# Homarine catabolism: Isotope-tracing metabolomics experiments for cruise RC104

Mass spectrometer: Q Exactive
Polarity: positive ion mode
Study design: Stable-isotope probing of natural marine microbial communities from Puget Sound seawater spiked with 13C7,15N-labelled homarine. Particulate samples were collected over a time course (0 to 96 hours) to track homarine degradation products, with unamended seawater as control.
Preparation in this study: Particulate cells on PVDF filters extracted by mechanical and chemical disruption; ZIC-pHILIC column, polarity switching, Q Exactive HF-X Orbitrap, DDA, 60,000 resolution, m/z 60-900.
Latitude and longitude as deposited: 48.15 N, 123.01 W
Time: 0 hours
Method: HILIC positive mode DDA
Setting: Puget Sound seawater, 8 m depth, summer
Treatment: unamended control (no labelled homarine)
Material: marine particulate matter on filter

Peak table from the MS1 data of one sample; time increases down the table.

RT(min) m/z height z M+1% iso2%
6.06 137.6361 2.1e4 - - -
6.06 226.1800 1.5e4 - - -
6.06 219.0796 1.0e4 - - -
6.06 211.1692 8.4e3 - - -
6.06 273.1442 7.1e3 - - -
6.06 264.1591 7.0e3 - - -
6.06 213.0935 6.6e3 - - -
6.08 340.2671 3.4e4 - - -
6.08 138.4754 1.9e4 - - -
6.08 196.0038 1.3e4 - - -
6.08 215.0890 1.3e4 - - -
6.08 65.0267 1.2e4 - - -
6.08 135.1016 1.1e4 - - -
6.08 521.3580 1.1e4 - - -
6.08 232.9629 8.4e3 - - -
6.08 155.1065 7.5e3 - - -
6.08 172.1695 6.7e3 - - -
6.10 93.0577 1.3e4 - - -
6.10 278.2023 7.5e3 - - -
6.10 371.3628 7.1e3 - - -
6.10 225.1959 7.0e3 - - -
6.13 119.0605 3.0e4 - - -
6.13 243.2065 1.7e4 - - -
6.13 146.1175 1.1e4 - - -
6.13 158.1539 1.0e4 - - -
6.13 213.0936 8.1e3 - - -
6.13 82.0486 6.8e3 - - -
6.15 124.0411 3.9e4 - - -
6.15 176.1433 1.2e4 - - -
6.15 268.1540 9.6e3 - - -
6.15 257.2220 8.4e3 - - -
6.15 240.2319 7.7e3 - - -
6.15 272.2581 7.4e3 - - -
6.15 399.3940 6.8e3 - - -
6.15 60.0581 6.6e3 - - -
6.18 195.1226 1.4e4 - - -
6.18 258.2789 9.2e3 - - -
6.20 336.3256 1.7e4 - - -
6.20 168.0879 6.8e3 - - -
6.20 129.0659 6.7e3 - - -
6.22 140.0614 4.1e4 - - -
6.22 306.1808 1.0e4 - - -
6.22 178.0895 8.1e3 - - -
6.25 126.0662 1.3e4 - - -
6.25 160.0367 1.2e4 - - -
6.25 192.1746 1.2e4 - - -
6.25 138.0253 1.2e4 - - -
6.25 244.1905 8.6e3 - - -
6.25 102.0665 8.6e3 - - -
6.25 237.1959 7.8e3 - - -
6.25 134.1175 6.8e3 - - -
6.27 315.3003 1.7e4 - - -
6.27 290.2686 1.4e4 - - -
6.27 212.1491 1.0e4 - - -
6.27 334.3101 6.6e3 - - -
6.30 165.1466 1.7e4 - - -
6.30 244.2633 1.5e4 - - -
6.30 124.0951 9.6e3 - - -
6.30 166.0723 9.3e3 - - -
6.30 302.3050 8.3e3 - - -
6.30 262.1435 8.3e3 - - -
6.30 171.1378 7.0e3 - - -
6.30 225.1231 6.7e3 - - -
6.32 367.3315 7.6e3 - - -
6.32 229.1909 7.1e3 - - -
6.34 158.1175 4.2e4 - - -
6.34 189.0732 1.5e4 - - -
6.34 680.4796 9.9e3 - - -
6.37 61.0404 3.8e4 - - -
6.37 162.0759 9.1e3 - - -
6.37 112.0620 6.9e3 - - -
6.37 150.0266 6.7e3 - - -
6.39 225.9366 1.1e4 - - -
6.39 188.1280 6.6e3 - - -
6.41 140.9591 3.7e4 - - -
6.41 240.1421 2.6e4 - - -
6.41 217.1585 7.4e3 - - -
6.44 240.1704 8.2e3 - - -
6.47 164.0351 9.1e3 - - -
6.47 180.9516 7.6e3 - - -
6.47 199.9838 6.8e3 - - -
6.49 103.0546 1.1e4 - - -
6.49 95.0495 1.0e4 - - -
6.49 173.1301 1.0e4 - - -
6.49 175.1397 7.9e3 - - -
6.49 227.1541 6.6e3 - - -
6.51 103.0506 8.9e3 - - -
6.51 258.9291 6.9e3 - - -
6.56 132.0655 7.7e3 - - -
6.56 203.1025 6.6e3 - - -
6.59 128.1310 3.6e4 - - -
6.59 213.0940 8.6e3 - - -
6.59 316.2843 8.5e3 - - -
6.59 127.1247 8.3e3 - - -
6.61 182.1021 2.0e4 - - -
6.63 84.0579 2.2e4 - - -
6.63 210.1335 1.1e4 - - -
6.63 213.1233 8.0e3 - - -
6.68 195.1221 9.3e3 - - -
6.71 204.1229 3.9e4 - - -
